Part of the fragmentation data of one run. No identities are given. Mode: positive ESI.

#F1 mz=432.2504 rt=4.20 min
107.083 [543]
108.059 [590]
109.059 [590]
109.105 [637]
111.076 [543]
117.071 [637]
121.041 [590]
125.097 [613]
131.053 [543]
132.091 [613]
133.105 [637]
153.096 [566]
155.074 [660]
163.073 [566]
175.111 [1321]
181.040 [637]
191.151 [684]
193.130 [590]
208.072 [825]
209.154 [543]
211.103 [566]
221.082 [590]
235.133 [10000]
236.137 [2688]
249.080 [590]
269.141 [613]
281.172 [684]
288.153 [543]
295.153 [5093]
296.157 [1650]
311.162 [590]
311.218 [637]
373.682 [637]
377.230 [566]
396.257 [566]
413.210 [684]

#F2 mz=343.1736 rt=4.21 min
103.076 [673]
105.033 [4250]
106.036 [2539]
107.085 [765]
119.085 [734]
130.065 [673]
137.055 [673]
137.099 [856]
138.125 [765]
139.113 [1009]
143.124 [734]
151.045 [734]
155.109 [765]
163.075 [10000]
164.077 [4465]
167.071 [826]
185.080 [734]
199.131 [765]
233.193 [1162]
235.128 [1530]
251.205 [765]
258.094 [703]
267.151 [1071]
271.169 [1284]
275.201 [703]
279.198 [703]
291.201 [765]
293.209 [826]
303.105 [1071]
307.199 [1009]
308.214 [734]
309.209 [1132]
311.189 [978]
326.233 [1621]
327.174 [1040]
341.156 [1132]

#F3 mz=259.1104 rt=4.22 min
97.060 [4393]
105.032 [6514]
106.041 [3637]
109.104 [3790]
121.098 [3030]
129.956 [4850]
139.073 [3333]
141.088 [3940]
147.076 [3333]
149.132 [3637]
154.122 [2880]
156.143 [3183]
163.075 [9546]
164.079 [10000]
169.056 [3030]
169.133 [3030]
170.894 [3486]
185.040 [3183]
196.070 [3183]
206.101 [3030]
207.136 [3183]
215.112 [3486]
217.082 [3486]
219.049 [3486]
223.171 [3333]
225.147 [4243]
227.052 [3486]
227.109 [3637]
227.997 [4090]
239.165 [3486]
241.179 [3790]
245.955 [3030]
252.120 [3183]
253.022 [3030]
257.249 [3333]

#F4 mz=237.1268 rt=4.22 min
97.065 [683]
105.033 [6870]
106.040 [617]
107.048 [463]
115.075 [3921]
116.082 [507]
117.088 [418]
125.095 [441]
140.060 [573]
153.021 [463]
161.081 [441]
163.075 [10000]
164.083 [859]
175.107 [441]
177.089 [418]
185.078 [705]
189.108 [418]
200.136 [573]
206.121 [529]
210.073 [485]
217.202 [573]
218.113 [1101]
218.141 [507]
218.241 [418]
219.152 [418]
225.112 [529]
227.066 [705]

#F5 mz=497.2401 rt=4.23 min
125.095 [506]
153.018 [651]
159.117 [416]
172.092 [416]
183.101 [633]
189.048 [434]
189.103 [452]
196.075 [452]
197.012 [452]
199.145 [416]
221.111 [452]
235.024 [452]
239.123 [416]
258.880 [470]
259.093 [9966]
260.096 [3020]
261.108 [10000]
262.115 [2043]
263.164 [759]
275.165 [651]
278.166 [488]
306.142 [434]
319.223 [452]
381.156 [452]
449.173 [452]
463.258 [452]
471.231 [470]
478.288 [416]
479.239 [524]
482.192 [488]
494.217 [723]
494.283 [434]
495.200 [524]
495.286 [488]

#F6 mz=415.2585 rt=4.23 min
96.087 [4031]
105.030 [4031]
107.048 [4192]
109.026 [4031]
117.067 [4353]
119.091 [3708]
124.083 [3708]
125.099 [3708]
149.006 [3708]
153.092 [4031]
155.109 [3871]
157.097 [3871]
161.061 [4031]
163.114 [5000]
171.103 [4031]
188.084 [5000]
189.114 [5643]
197.160 [3708]
207.073 [3708]
209.109 [4031]
227.131 [8545]
228.136 [10000]
233.102 [5482]
259.086 [6612]
271.134 [4353]
278.216 [4031]
288.153 [4031]
291.124 [5322]
295.155 [6612]
310.128 [3871]
311.088 [3871]
311.137 [3871]
361.203 [4192]
379.253 [5643]
395.239 [5482]
397.218 [9678]

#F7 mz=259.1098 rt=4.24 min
106.034 [4525]
109.105 [4763]
115.055 [5478]
125.098 [4525]
139.005 [5000]
139.078 [5000]
141.093 [4525]
149.026 [5953]
159.111 [5000]
163.072 [8331]
164.080 [10000]
172.073 [5716]
181.123 [5716]
187.003 [5478]
187.074 [5953]
191.044 [5237]
199.055 [4525]
199.133 [6191]
207.141 [6906]
219.971 [5716]
225.151 [6428]
226.082 [7144]
229.079 [5000]
238.816 [5237]
245.079 [4763]
255.062 [5237]
255.106 [5716]
257.181 [5953]
257.250 [7144]

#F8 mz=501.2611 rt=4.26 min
109.063 [409]
124.048 [409]
149.096 [711]
174.122 [426]
200.147 [462]
201.110 [426]
203.117 [462]
232.104 [426]
237.117 [497]
244.125 [409]
259.213 [444]
261.060 [533]
261.109 [10000]
262.112 [3072]
263.119 [1314]
263.192 [444]
283.179 [497]
285.204 [444]
293.020 [409]
293.177 [426]
298.172 [515]
320.152 [409]
323.115 [409]
327.113 [426]
328.658 [462]
336.136 [480]
357.191 [444]
369.211 [515]
466.254 [409]
467.258 [746]
469.275 [409]
498.203 [782]
499.227 [693]

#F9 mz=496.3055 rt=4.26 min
95.049 [625]
101.060 [1204]
111.044 [1389]
142.093 [602]
153.023 [648]
155.069 [602]
156.074 [926]
157.083 [1019]
173.076 [926]
199.127 [602]
201.111 [1389]
202.116 [602]
217.106 [2084]
237.129 [602]
239.130 [856]
259.094 [1991]
261.108 [10000]
262.114 [1273]
263.151 [4768]
264.149 [787]
271.160 [741]
293.054 [602]
313.160 [625]
345.167 [625]
355.179 [671]
356.181 [625]
373.183 [764]
417.209 [1459]
433.208 [1713]
434.205 [810]
437.169 [1042]
456.716 [648]
461.323 [695]
479.255 [1991]
480.250 [741]
493.312 [764]

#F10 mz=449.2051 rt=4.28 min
95.053 [3651]
107.050 [3812]
126.948 [3651]
163.083 [3494]
167.102 [3336]
173.076 [3494]
213.107 [3494]
227.124 [10000]
228.128 [4605]
233.079 [6035]
233.114 [3336]
245.138 [5877]
249.036 [3336]
249.086 [3651]
256.190 [3494]
264.205 [3336]
269.167 [3651]
287.175 [4287]
295.141 [3494]
303.116 [3812]
309.162 [4130]
313.879 [3651]
357.281 [3969]
381.173 [3812]
390.692 [4130]
394.263 [3812]
397.223 [4921]
397.283 [3494]
398.223 [3812]
415.227 [4445]
433.197 [3651]
434.208 [4605]
434.237 [3651]
447.238 [5877]
447.264 [6829]
447.693 [3651]

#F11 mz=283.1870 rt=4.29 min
107.049 [10000]
108.055 [579]
117.090 [538]
133.064 [993]
133.105 [428]
147.080 [1104]
148.081 [455]
159.114 [593]
189.129 [3904]
190.130 [1765]
243.238 [400]
254.158 [400]
265.147 [483]

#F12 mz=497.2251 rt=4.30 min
116.071 [1309]
120.991 [779]
125.097 [1246]
134.112 [748]
143.107 [748]
157.096 [779]
171.055 [810]
191.103 [779]
201.122 [717]
205.137 [779]
225.079 [966]
225.109 [779]
231.106 [779]
241.068 [748]
261.108 [10000]
261.186 [685]
262.111 [2554]
263.237 [841]
271.190 [685]
275.054 [841]
278.136 [810]
293.174 [997]
307.159 [717]
313.128 [810]
336.249 [717]
353.198 [779]
392.695 [779]
394.190 [685]
399.155 [810]
403.286 [748]
413.164 [717]
417.224 [779]
459.235 [717]
461.329 [1464]
477.288 [748]
477.328 [1339]

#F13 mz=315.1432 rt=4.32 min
95.088 [812]
105.032 [3625]
107.051 [656]
113.094 [625]
115.053 [656]
133.066 [750]
139.139 [812]
140.121 [719]
145.031 [625]
147.054 [687]
149.060 [10000]
149.131 [687]
150.059 [1907]
159.099 [687]
163.109 [750]
171.101 [1594]
179.073 [625]
185.142 [781]
201.091 [750]
202.161 [625]
214.119 [719]
223.091 [875]
231.208 [656]
233.044 [719]
235.171 [687]
245.070 [781]
249.177 [625]
250.126 [969]
255.129 [719]
257.063 [625]
267.259 [687]
270.202 [656]
277.129 [687]
281.174 [1031]
294.107 [750]
313.213 [719]

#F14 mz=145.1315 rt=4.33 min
90.070 [2563]
97.101 [1964]
103.074 [10000]
104.079 [1880]
109.105 [3161]
115.076 [4786]
117.091 [8631]
118.093 [1624]
127.111 [4186]
128.116 [1708]

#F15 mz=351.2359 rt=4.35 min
107.046 [2589]
117.002 [2352]
137.130 [2589]
144.077 [2352]
145.103 [3060]
149.072 [2706]
163.152 [2589]
177.094 [3648]
192.089 [3295]
201.043 [2589]
211.130 [2352]
213.076 [2940]
215.179 [2352]
221.161 [3765]
227.130 [3060]
231.136 [2352]
238.040 [2470]
238.215 [3295]
240.158 [2940]
241.908 [2706]
243.141 [2940]
247.110 [2589]
259.200 [2352]
265.088 [2470]
284.214 [2589]
297.215 [2706]
311.204 [2470]
319.192 [2822]
328.117 [3060]
330.672 [2822]
333.723 [2470]
334.199 [2470]
335.243 [2706]
340.191 [2940]
349.198 [10000]
349.239 [3060]

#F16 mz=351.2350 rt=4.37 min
105.036 [1549]
105.068 [1409]
131.088 [1689]
137.064 [1620]
138.095 [1689]
153.117 [1620]
154.053 [1549]
155.086 [2183]
155.106 [1549]
167.110 [1760]
177.094 [2253]
190.124 [1549]
195.102 [1478]
195.956 [1549]
207.138 [1478]
211.098 [1478]
213.104 [1409]
219.093 [1901]
220.080 [1620]
223.061 [1409]
235.128 [1689]
236.114 [1478]
237.071 [1689]
238.064 [1689]
244.152 [1831]
269.157 [1478]
276.239 [1901]
277.116 [1620]
291.225 [1549]
292.197 [1549]
299.224 [1478]
313.104 [1831]
324.758 [1549]
333.208 [1478]
335.209 [1549]
349.198 [10000]

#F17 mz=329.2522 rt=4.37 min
99.084 [965]
105.033 [2394]
107.082 [1042]
121.103 [1004]
123.078 [965]
125.095 [927]
135.076 [1544]
139.114 [2201]
141.095 [1042]
145.110 [1158]
149.060 [7876]
151.073 [1004]
151.109 [1969]
155.105 [3513]
157.121 [4131]
165.124 [965]
167.101 [1428]
167.964 [1004]
178.999 [965]
179.118 [1042]
195.135 [1737]
211.132 [1506]
223.073 [1042]
245.188 [1776]
249.222 [927]
253.135 [1120]
257.184 [1390]
258.072 [1467]
275.198 [3438]
276.203 [1312]
277.215 [1776]
293.210 [10000]
294.215 [1544]
311.220 [2278]
312.183 [1390]
312.224 [1621]

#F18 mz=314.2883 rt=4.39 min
90.047 [767]
105.033 [3130]
105.119 [767]
106.040 [703]
117.054 [703]
123.117 [862]
125.093 [799]
135.079 [703]
137.094 [735]
138.100 [767]
143.107 [735]
149.059 [10000]
150.060 [2013]
156.113 [735]
157.085 [1917]
157.121 [735]
161.099 [767]
161.139 [703]
171.099 [767]
177.096 [767]
182.119 [862]
194.120 [958]
203.163 [799]
211.080 [895]
221.182 [735]
224.101 [1342]
225.103 [735]
234.108 [735]
248.239 [799]
266.099 [735]
276.203 [1342]
277.189 [1373]
278.245 [2939]
294.219 [831]
296.252 [799]
304.159 [927]

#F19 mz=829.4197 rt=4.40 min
99.008 [575]
127.037 [635]
135.030 [575]
145.048 [456]
197.091 [417]
233.034 [446]
243.050 [3284]
244.048 [436]
255.231 [1538]
256.233 [427]
261.062 [1022]
273.239 [595]
281.171 [506]
377.072 [10000]
378.078 [1954]
379.079 [615]
395.082 [2529]
396.090 [724]
539.118 [427]
557.140 [1428]
558.136 [546]

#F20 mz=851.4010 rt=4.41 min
135.082 [4833]
149.095 [2856]
175.110 [2747]
194.977 [4942]
197.140 [2856]
203.054 [3407]
223.138 [2747]
242.131 [3186]
243.051 [3734]
268.173 [3295]
287.177 [4064]
302.182 [2856]
355.690 [2856]
365.103 [4064]
376.698 [2856]
417.105 [4064]
435.269 [4615]
457.283 [10000]
464.294 [3186]
464.521 [2966]
467.255 [2856]
509.321 [5272]
513.794 [3295]
522.561 [3186]
580.687 [3075]
584.329 [3075]
590.599 [3734]
613.977 [2966]
619.351 [3955]
657.721 [2966]
675.980 [3734]
689.336 [9776]
690.340 [3407]
789.046 [2966]
847.401 [3407]
849.401 [2856]

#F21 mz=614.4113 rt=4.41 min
127.040 [627]
145.050 [481]
163.061 [2037]
237.219 [921]
255.232 [10000]
256.235 [1549]
273.241 [2241]
274.246 [660]
325.114 [734]
436.301 [570]

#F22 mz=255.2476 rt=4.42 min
97.070 [786]
105.034 [2251]
106.034 [576]
110.069 [759]
111.081 [1125]
112.080 [576]
117.090 [1754]
121.098 [890]
125.097 [602]
127.143 [576]
132.959 [654]
135.117 [1309]
137.097 [707]
139.109 [576]
142.124 [602]
149.132 [864]
150.139 [602]
153.129 [1649]
163.075 [10000]
163.106 [628]
163.148 [942]
164.078 [1152]
164.149 [759]
165.078 [576]
167.141 [1414]
177.166 [1388]
181.161 [786]
182.164 [576]
212.093 [576]
219.152 [759]
219.210 [3901]
221.126 [654]
223.138 [759]
226.124 [628]
237.222 [3298]
240.130 [733]

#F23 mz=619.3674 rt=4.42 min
91.058 [1944]
123.049 [1736]
135.120 [1596]
147.118 [1666]
190.118 [1596]
203.053 [2291]
218.135 [1666]
219.155 [1944]
228.141 [1666]
249.144 [2014]
255.138 [1666]
255.226 [2569]
256.233 [2431]
263.159 [1596]
285.110 [1666]
290.219 [1596]
294.189 [1736]
306.024 [1596]
315.230 [1596]
327.124 [1596]
339.176 [2639]
349.061 [1736]
365.103 [2569]
399.193 [1875]
411.747 [1875]
419.672 [1596]
423.293 [1666]
431.064 [2361]
453.272 [1944]
457.275 [10000]
471.218 [1736]
493.810 [2014]
568.367 [1596]
582.346 [1736]
583.272 [1596]
603.308 [1666]

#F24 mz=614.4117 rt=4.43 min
109.099 [455]
125.060 [437]
125.133 [874]
127.039 [947]
131.086 [492]
152.063 [492]
163.058 [1840]
175.099 [455]
180.145 [437]
219.021 [492]
235.101 [437]
237.220 [455]
238.225 [710]
247.132 [510]
247.163 [528]
255.233 [10000]
256.235 [2386]
261.105 [674]
261.163 [492]
273.242 [2458]
274.251 [1293]
283.146 [856]
288.136 [510]
289.192 [455]
325.109 [1020]
395.205 [510]
396.211 [583]
401.240 [729]
409.684 [474]
435.296 [547]
449.188 [437]
469.924 [474]
537.304 [528]
588.340 [474]
595.276 [474]
611.324 [474]

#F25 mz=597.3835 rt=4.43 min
109.066 [922]
111.083 [958]
125.060 [958]
143.106 [851]
149.098 [851]
157.161 [922]
163.061 [1809]
168.093 [851]
185.084 [1383]
201.161 [1277]
202.133 [886]
203.115 [958]
209.155 [1205]
211.121 [851]
246.067 [851]
255.232 [10000]
256.235 [3545]
257.231 [1560]
257.813 [993]
261.112 [1560]
265.811 [922]
272.117 [958]
273.241 [1702]
304.162 [851]
313.214 [851]
314.048 [886]
324.169 [886]
325.117 [1099]
358.195 [958]
415.308 [851]
435.323 [958]
444.938 [886]
527.788 [993]
548.320 [1028]
566.291 [886]
595.346 [3369]

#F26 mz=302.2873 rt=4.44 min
93.061 [428]
110.059 [428]
123.118 [477]
183.174 [609]
200.201 [641]
225.147 [543]
233.084 [461]
236.236 [2532]
237.239 [576]
248.237 [444]
261.112 [1266]
264.230 [559]
266.184 [609]
266.247 [10000]
267.249 [1464]
274.234 [461]
282.155 [461]
283.173 [411]
284.258 [789]

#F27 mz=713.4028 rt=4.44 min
110.031 [1428]
117.020 [1471]
127.039 [1218]
128.042 [1135]
133.069 [1218]
138.097 [1093]
145.047 [1135]
194.101 [1218]
195.113 [1135]
213.123 [1681]
241.086 [1177]
243.049 [2354]
245.154 [1512]
261.060 [10000]
262.069 [2646]
263.185 [1218]
264.144 [1135]
279.073 [1512]
289.136 [1135]
289.847 [1135]
295.175 [1218]
316.201 [1135]
325.199 [1093]
374.710 [1218]
379.226 [1261]
423.113 [2773]
423.244 [1135]
441.121 [3110]
442.136 [1135]
442.751 [1135]
459.265 [1512]
471.256 [1638]
472.263 [1387]
511.143 [1261]
512.618 [1135]
514.940 [1218]

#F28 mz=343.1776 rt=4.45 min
97.975 [635]
101.989 [773]
105.032 [4668]
105.070 [608]
106.036 [718]
123.126 [580]
126.100 [608]
135.116 [718]
143.102 [580]
151.076 [580]
153.090 [690]
159.086 [690]
163.076 [10000]
164.077 [2651]
165.078 [580]
189.086 [718]
199.147 [608]
205.200 [635]
207.150 [580]
238.126 [635]
240.229 [635]
243.106 [690]
251.216 [663]
255.056 [608]
275.160 [608]
275.196 [718]
276.127 [663]
279.185 [580]
291.196 [1879]
293.211 [663]
308.221 [635]
309.267 [746]
323.123 [773]
324.185 [690]
326.240 [801]
327.224 [580]

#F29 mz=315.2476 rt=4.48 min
105.033 [5391]
106.038 [685]
107.087 [872]
125.091 [779]
125.129 [717]
129.067 [1059]
130.049 [1869]
133.066 [1121]
141.124 [810]
147.077 [2710]
149.059 [10000]
150.063 [1558]
150.100 [779]
153.084 [654]
153.129 [748]
163.083 [717]
163.116 [779]
170.154 [685]
179.145 [685]
181.098 [685]
181.128 [966]
186.190 [1558]
189.133 [810]
197.100 [685]
198.149 [717]
231.069 [685]
248.111 [810]
260.166 [903]
277.211 [1215]
278.136 [810]
279.152 [748]
281.167 [685]
283.119 [810]
293.136 [685]
295.223 [1682]
301.091 [1028]

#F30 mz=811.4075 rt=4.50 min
99.007 [741]
109.029 [778]
117.019 [1333]
120.084 [759]
127.037 [1573]
145.048 [1573]
173.047 [593]
193.121 [611]
205.033 [1019]
215.017 [963]
233.029 [10000]
234.030 [1722]
235.031 [815]
243.049 [3389]
255.232 [1000]
273.245 [593]
317.174 [648]
341.045 [704]
342.226 [648]
359.061 [7461]
360.064 [2260]
361.068 [667]
377.071 [5908]
378.075 [704]
387.093 [981]
503.100 [1852]
512.330 [778]
521.115 [3259]
522.114 [981]
539.123 [4185]
540.127 [889]
544.008 [741]
557.958 [741]
610.120 [630]
745.338 [593]
808.492 [630]

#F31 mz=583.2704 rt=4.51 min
107.052 [4614]
107.091 [5000]
115.055 [5193]
124.081 [8650]
155.084 [4421]
160.993 [4807]
213.116 [4614]
217.070 [4614]
219.114 [6154]
221.082 [4421]
222.118 [4614]
227.061 [5193]
232.135 [5383]
237.184 [5193]
251.265 [5576]
257.108 [5961]
265.163 [4807]
267.160 [5961]
291.195 [4807]
307.086 [4421]
343.158 [4421]
345.171 [4421]
347.190 [7499]
365.128 [6727]
395.197 [4421]
411.287 [4807]
414.171 [5961]
419.228 [4421]
421.511 [5000]
426.708 [4807]
429.138 [4421]
535.112 [5193]
556.273 [4807]
580.367 [6154]
581.292 [5769]
581.359 [10000]

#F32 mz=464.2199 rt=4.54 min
105.036 [1044]
107.088 [500]
110.067 [500]
116.073 [544]
149.024 [6479]
149.059 [10000]
150.028 [1174]
150.064 [1305]
152.068 [544]
156.093 [565]
175.144 [522]
183.111 [522]
186.123 [500]
193.086 [7803]
194.093 [891]
195.096 [935]
197.125 [565]
199.007 [522]
235.165 [522]
235.204 [544]
237.076 [3936]
238.077 [848]
275.204 [761]
276.077 [522]
281.093 [848]
309.176 [913]
312.148 [609]
334.090 [587]
341.104 [2522]
342.107 [848]
404.292 [522]
429.274 [696]
444.296 [652]
445.294 [717]
461.294 [739]
462.262 [891]

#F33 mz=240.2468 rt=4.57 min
95.086 [618]
101.101 [538]
105.034 [5860]
106.037 [699]
119.078 [511]
125.140 [860]
149.060 [726]
149.130 [672]
161.131 [511]
162.941 [591]
163.076 [10000]
164.079 [1909]
166.796 [565]
167.069 [699]
171.021 [618]
179.001 [565]
181.991 [511]
183.174 [430]
184.172 [618]
198.124 [672]
213.125 [645]
218.085 [618]
222.106 [538]
223.132 [618]
223.171 [591]
224.096 [591]

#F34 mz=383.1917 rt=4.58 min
109.065 [3670]
113.057 [2784]
121.101 [4810]
158.921 [3038]
160.000 [2912]
163.070 [3165]
181.112 [3165]
197.124 [3418]
204.096 [3038]
207.070 [3418]
212.113 [2784]
217.170 [3038]
223.092 [4685]
223.126 [3418]
249.149 [3165]
252.155 [2658]
253.135 [2912]
263.202 [2658]
273.201 [3165]
279.105 [2784]
285.164 [2784]
288.133 [2658]
291.212 [2658]
320.248 [2658]
323.141 [10000]
323.175 [3670]
324.145 [4557]
329.123 [2658]
329.198 [2784]
347.228 [3923]
351.178 [3038]
354.169 [3038]
357.887 [2658]
367.217 [2784]
381.188 [4304]
381.219 [4938]

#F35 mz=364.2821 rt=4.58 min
95.063 [1954]
105.033 [1654]
110.072 [10000]
111.080 [2181]
118.078 [1654]
122.106 [1654]
139.078 [1879]
156.078 [2181]
159.033 [1729]
164.080 [2406]
166.973 [1729]
167.069 [2106]
169.087 [1579]
171.029 [2181]
176.077 [1879]
184.172 [1654]
195.124 [1804]
207.134 [2029]
221.058 [1729]
222.103 [1729]
245.110 [1954]
253.125 [1879]
269.222 [1579]
270.192 [1804]
271.102 [1729]
291.202 [1654]
309.152 [1804]
309.204 [1654]
317.142 [2256]
319.253 [4813]
339.656 [1729]
341.094 [1804]
343.183 [1954]
346.169 [1879]
346.248 [2557]
354.992 [1879]

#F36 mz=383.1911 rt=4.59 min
95.061 [4384]
102.055 [4033]
149.091 [3683]
155.069 [3860]
176.061 [3860]
177.131 [4912]
178.096 [4384]
179.108 [4033]
185.050 [4033]
185.142 [3683]
204.147 [4033]
217.114 [4033]
233.120 [3860]
237.114 [3683]
240.084 [4210]
247.160 [3860]
251.196 [4738]
259.149 [4561]
261.064 [5439]
263.969 [4384]
277.215 [4210]
279.117 [4210]
283.133 [4561]
283.179 [4561]
283.223 [3860]
286.202 [4384]
301.943 [4033]
303.178 [4033]
323.101 [3860]
323.145 [10000]
337.088 [4033]
338.250 [4033]
347.230 [3860]
381.181 [7543]
381.216 [5088]
381.285 [3860]

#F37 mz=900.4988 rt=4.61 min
111.045 [948]
113.062 [638]
127.075 [793]
137.062 [657]
155.070 [10000]
156.072 [1315]
173.082 [7505]
181.101 [793]
199.099 [1064]
217.107 [4043]
218.108 [909]
261.132 [716]
323.168 [1915]
345.155 [967]
385.140 [716]
389.174 [677]
390.179 [638]
433.211 [3076]
434.210 [928]
451.217 [677]
455.189 [812]
473.187 [754]
477.229 [928]
539.277 [735]
540.275 [793]
561.257 [890]
649.309 [1064]
650.308 [1412]
671.277 [657]
689.304 [774]
755.377 [774]
759.343 [1296]
817.349 [1025]
865.406 [2476]
866.413 [735]
883.417 [1915]

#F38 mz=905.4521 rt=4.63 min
123.049 [2875]
155.074 [2875]
156.073 [4827]
173.100 [3103]
181.112 [3220]
189.116 [2875]
199.150 [3334]
301.688 [3220]
307.155 [2875]
314.161 [2875]
419.236 [3103]
473.261 [3563]
474.300 [3794]
512.704 [2875]
517.270 [3563]
536.097 [3334]
561.821 [2875]
568.666 [2989]
583.242 [3448]
584.132 [3103]
594.321 [2875]
608.304 [2989]
624.610 [2989]
653.195 [2875]
671.285 [4827]
680.962 [2875]
689.288 [2875]
690.298 [4139]
759.345 [3794]
777.390 [3334]
817.338 [4253]
844.944 [3908]
879.560 [2875]
902.448 [10000]
903.445 [4022]
903.491 [4485]

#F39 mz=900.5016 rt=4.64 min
91.053 [4097]
97.064 [2891]
123.080 [4216]
155.069 [10000]
175.078 [2891]
195.109 [5059]
210.044 [3374]
227.172 [3132]
242.115 [2891]
253.040 [3013]
269.141 [3252]
347.213 [2891]
365.092 [3132]
433.212 [3735]
444.254 [2891]
447.260 [3613]
448.190 [2891]
453.272 [3013]
457.762 [3494]
478.975 [3013]
529.342 [3374]
532.540 [2891]
535.232 [3132]
556.268 [2891]
583.282 [3735]
596.383 [2891]
601.365 [3735]
649.294 [3132]
655.184 [3132]
657.063 [3613]
700.100 [3013]
706.417 [2891]
715.089 [4216]
758.324 [3013]
785.907 [3132]
789.152 [2891]

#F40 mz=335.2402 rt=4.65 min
105.031 [5455]
125.095 [3456]
137.096 [3456]
141.126 [4183]
149.061 [10000]
153.018 [4729]
159.119 [3456]
161.131 [4548]
162.992 [3456]
168.996 [3637]
171.133 [8908]
183.173 [4183]
187.109 [4002]
202.130 [3637]
203.140 [4183]
211.095 [3818]
215.022 [4364]
218.100 [4002]
229.160 [3818]
233.123 [3637]
238.236 [3818]
239.099 [3637]
239.158 [5274]
240.047 [4183]
248.089 [4183]
250.097 [3637]
265.221 [4002]
266.041 [4548]
279.168 [3456]
295.186 [4548]
298.268 [3818]
316.286 [3637]
317.205 [3818]
319.210 [4002]
333.196 [6001]
333.202 [6366]

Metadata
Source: Homo sapiens
Instrument: maXis
Study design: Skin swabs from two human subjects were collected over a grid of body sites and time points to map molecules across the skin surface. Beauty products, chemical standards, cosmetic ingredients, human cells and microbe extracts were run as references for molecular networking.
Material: skin swab
Project: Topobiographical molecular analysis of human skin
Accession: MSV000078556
